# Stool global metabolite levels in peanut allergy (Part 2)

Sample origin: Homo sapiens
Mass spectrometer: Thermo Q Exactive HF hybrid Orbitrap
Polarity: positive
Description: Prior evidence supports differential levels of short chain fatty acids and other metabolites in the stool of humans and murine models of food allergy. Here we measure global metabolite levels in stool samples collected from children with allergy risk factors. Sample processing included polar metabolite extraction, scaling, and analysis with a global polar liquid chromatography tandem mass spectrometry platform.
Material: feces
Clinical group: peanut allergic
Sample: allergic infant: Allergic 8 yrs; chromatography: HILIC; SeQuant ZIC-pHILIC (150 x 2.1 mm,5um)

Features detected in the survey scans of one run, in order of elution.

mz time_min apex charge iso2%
268.117 6.55 1.8e5 - -
269.112 6.55 1.8e5 - -
246.098 6.55 1.5e5 - -
159.077 6.55 1.5e5 - -
164.071 6.55 1.5e5 - -
325.177 6.55 1.4e5 - -
81.034 6.55 1.3e5 - -
227.104 6.55 1.2e5 - -
255.146 6.55 1.2e5 - -
112.040 6.55 1.1e5 - -
275.076 6.55 1.1e5 - -
323.198 6.55 9.9e4 - -
192.066 6.57 4.0e5 - -
253.092 6.57 3.0e5 - -
158.057 6.57 2.5e5 - -
234.134 6.57 2.4e5 - -
243.105 6.57 2.1e5 - -
158.118 6.57 1.8e5 - -
255.144 6.57 1.5e5 - -
213.088 6.57 1.1e5 - -
258.156 6.57 1.0e5 - -
154.087 6.60 5.5e5 - -
264.098 6.60 4.6e5 - -
236.184 6.60 4.6e5 - -
240.097 6.60 1.7e5 - -
185.092 6.60 1.6e5 - -
200.103 6.60 1.5e5 - -
196.097 6.60 1.3e5 - -
180.066 6.60 1.1e5 - -
229.119 6.60 1.1e5 - -
297.118 6.60 9.2e4 - -
226.129 6.62 4.1e5 - -
99.045 6.62 3.6e5 - -
90.056 6.62 3.0e5 - -
219.087 6.62 2.6e5 - -
173.093 6.62 2.6e5 - -
233.100 6.62 2.0e5 - -
268.119 6.62 1.5e5 - -
271.082 6.62 1.1e5 - -
241.089 6.62 1.1e5 - -
270.135 6.65 1.9e5 - -
228.145 6.65 1.8e5 - -
239.140 6.65 1.0e5 - -
259.080 6.67 2.5e5 - -
183.113 6.67 1.4e5 - -
201.088 6.67 1.3e5 - -
165.059 6.67 1.1e5 - -
219.087 6.69 2.5e5 - -
270.132 6.69 1.6e5 - -
110.060 6.69 1.5e5 - -
88.076 6.69 1.1e5 - -
187.072 6.69 1.1e5 - -
264.110 6.69 1.1e5 - -
129.066 6.69 9.3e4 - -
189.087 6.71 5.4e5 - -
111.045 6.71 4.3e5 - -
256.164 6.71 1.6e5 - -
296.114 6.73 5.3e5 - -
296.112 6.73 5.1e5 - -
197.092 6.73 3.7e5 - -
258.107 6.73 2.8e5 - -
187.054 6.73 2.8e5 - -
256.167 6.73 2.5e5 - -
233.101 6.73 2.3e5 - -
100.040 6.73 1.5e5 - -
223.093 6.73 1.2e5 - -
228.143 6.73 1.1e5 - -
638.325 6.73 1.1e5 - -
120.066 6.73 1.1e5 - -
298.127 6.75 1.3e5 - -
164.067 6.78 2.7e5 - -
185.111 6.78 2.2e5 - -
161.081 6.78 2.0e5 - -
265.120 6.78 1.9e5 - -
253.119 6.78 1.7e5 - -
224.113 6.78 1.7e5 - -
264.108 6.78 1.6e5 - -
168.015 6.78 1.0e5 - -
175.108 6.78 9.5e4 - -
298.130 6.78 9.2e4 - -
335.132 6.80 3.6e5 - -
236.113 6.80 3.5e5 - -
146.981 6.80 2.8e5 - -
244.130 6.80 2.7e5 - -
330.174 6.80 2.7e5 - -
258.110 6.80 2.5e5 - -
185.111 6.80 2.4e5 - -
360.163 6.80 2.0e5 - -
182.103 6.80 2.0e5 - -
342.156 6.80 2.0e5 - -
257.151 6.80 1.9e5 - -
324.146 6.80 1.8e5 - -
273.191 6.80 1.6e5 - -
206.067 6.80 1.5e5 - -
166.108 6.80 1.5e5 - -
247.107 6.80 1.4e5 - -
271.141 6.80 1.2e5 - -
284.123 6.80 1.1e5 - -
350.146 6.80 9.3e4 - -
216.135 6.82 5.2e5 - -
